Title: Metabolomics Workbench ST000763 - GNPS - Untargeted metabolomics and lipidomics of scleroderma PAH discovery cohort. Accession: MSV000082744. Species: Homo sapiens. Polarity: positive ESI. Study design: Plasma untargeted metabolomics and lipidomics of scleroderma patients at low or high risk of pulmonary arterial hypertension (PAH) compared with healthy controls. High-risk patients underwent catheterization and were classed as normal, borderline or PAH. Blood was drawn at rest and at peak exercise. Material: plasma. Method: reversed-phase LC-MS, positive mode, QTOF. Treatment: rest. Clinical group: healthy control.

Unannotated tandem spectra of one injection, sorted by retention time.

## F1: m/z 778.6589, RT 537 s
mz | Intensity
---: | ---:
88.1137 | 0.01
102.1287 | 0.02
193.0173 | 0.02
209.0106 | 0.01
221.0466 | 0.11
237.0407 | 0.02
461.2945 | 0.04
473.3288 | 0.18
489.3224 | 0.02
491.3453 | 0.02
547.4688 | 0.03
710.3838 | 0.04
725.6082 | 0.07
731.5883 | 0.02
743.6216 | 0.57
760.6447 | 0.03
761.6294 | 0.07
778.6581 | 1.00

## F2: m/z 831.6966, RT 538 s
mz | Intensity
---: | ---:
88.1132 | 0.01
184.0726 | 0.10
185.0741 | 0.02
221.0854 | 0.02
281.0487 | 0.02
341.0220 | 0.01
355.0704 | 0.07
413.2642 | 0.01
415.0303 | 0.01
429.0907 | 0.01
441.2864 | 0.01
503.1079 | 0.01
599.4979 | 0.02
600.5062 | 0.08
648.4970 | 0.01
686.6332 | 0.02
724.3480 | 0.01
744.5849 | 0.03
758.5800 | 0.02
771.6055 | 0.01
772.5609 | 0.01
831.7000 | 1.00

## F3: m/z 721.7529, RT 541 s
mz | Intensity
---: | ---:
59.0630 | 0.07
88.1130 | 0.25
184.0705 | 0.02
266.2851 | 0.02
397.2591 | 0.02
397.2824 | 0.05
423.3904 | 0.02
424.3784 | 0.02
451.2185 | 0.06
538.4995 | 0.02
580.5369 | 0.14
604.6296 | 0.03
604.6518 | 0.02
606.5630 | 0.03
616.6467 | 0.02
622.6473 | 0.30
634.6494 | 0.13
653.6460 | 0.02
686.5811 | 0.02
686.6164 | 0.02
686.6382 | 0.04
721.7534 | 1.00

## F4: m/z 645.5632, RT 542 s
mz | Intensity
---: | ---:
98.9844 | 0.06
127.1478 | 0.03
135.1152 | 0.03
147.1151 | 0.07
161.1301 | 0.03
175.1482 | 0.03
183.2085 | 0.05
219.2095 | 0.03
243.2058 | 0.04
247.2409 | 0.03
259.2455 | 0.03
277.2122 | 0.11
281.1860 | 0.11
287.2722 | 0.05
367.3337 | 0.16
369.3486 | 1.00
459.2696 | 0.04
460.2906 | 0.04
463.3879 | 0.13
610.5684 | 0.04
627.5946 | 0.04
627.6282 | 0.04

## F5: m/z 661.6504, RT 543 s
mz | Intensity
---: | ---:
293.2113 | 0.02
346.3334 | 0.07
360.3516 | 0.08
624.6240 | 0.02
626.6118 | 1.00
661.6442 | 0.20

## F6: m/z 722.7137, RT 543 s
mz | Intensity
---: | ---:
59.0630 | 0.09
369.3496 | 0.01
423.3483 | 0.01
425.3596 | 0.05
437.3647 | 0.01
449.3512 | 0.01
449.3660 | 0.03
451.2163 | 0.01
463.3813 | 0.01
547.4662 | 0.01
575.4991 | 0.04
579.5368 | 0.01
607.5648 | 0.05
623.6520 | 0.03
646.6425 | 0.04
687.6214 | 0.01
687.6509 | 0.01
704.6949 | 0.01
705.5996 | 0.01
720.3831 | 0.01
720.4408 | 0.01
722.7112 | 1.00

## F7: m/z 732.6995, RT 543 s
mz | Intensity
---: | ---:
88.1129 | 0.14
161.1341 | 0.01
184.0732 | 0.07
185.0754 | 0.01
369.3483 | 0.02
370.3516 | 0.04
371.3568 | 0.02
383.3299 | 0.01
433.3351 | 0.01
435.3792 | 0.02
445.3040 | 0.01
547.3326 | 0.02
549.4967 | 0.03
630.5462 | 0.01
645.5892 | 0.01
646.6426 | 0.01
664.6672 | 0.01
674.6454 | 0.01
697.6227 | 0.01
715.5244 | 0.01
715.6037 | 0.02
732.6969 | 1.00

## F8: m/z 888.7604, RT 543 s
mz | Intensity
---: | ---:
571.4730 | 0.04
573.4910 | 0.05
575.4983 | 0.11
577.5225 | 0.03
588.4632 | 0.03
589.4781 | 0.06
590.4852 | 0.05
591.4929 | 0.05
597.4822 | 0.13
599.5013 | 0.02
601.5104 | 0.05
602.5228 | 0.04
603.5220 | 0.04
615.4922 | 0.02
787.6058 | 0.02
835.7156 | 0.02
853.7258 | 0.99
871.7418 | 0.04
888.7560 | 1.00

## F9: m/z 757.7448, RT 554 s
mz | Intensity
---: | ---:
83.0866 | 0.02
100.1131 | 0.39
337.2391 | 0.03
338.2435 | 0.03
697.5850 | 0.10
757.7423 | 1.00

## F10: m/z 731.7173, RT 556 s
mz | Intensity
---: | ---:
74.0985 | 0.14
103.1261 | 0.04
165.0892 | 0.04
184.0775 | 0.35
370.3729 | 0.05
432.3613 | 0.05
671.5435 | 0.05
713.5787 | 0.07
713.6374 | 0.05
713.6954 | 0.33
714.6425 | 0.12
729.3093 | 0.09
731.7170 | 1.00

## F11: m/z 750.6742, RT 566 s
mz | Intensity
---: | ---:
88.1130 | 0.22
339.2928 | 0.02
451.3789 | 0.12
453.3952 | 0.03
477.3924 | 0.20
479.4086 | 0.13
493.4222 | 0.03
505.4251 | 0.09
521.4542 | 0.05
549.4844 | 1.00
563.5098 | 0.03
577.5197 | 0.03
715.5919 | 0.02
715.6528 | 0.03
733.6245 | 0.03

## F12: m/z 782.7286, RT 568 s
mz | Intensity
---: | ---:
88.1136 | 0.11
184.0732 | 1.00
551.5031 | 0.39
579.5333 | 0.06
599.5010 | 0.13
723.4847 | 0.15
723.5178 | 0.05
747.6276 | 0.12
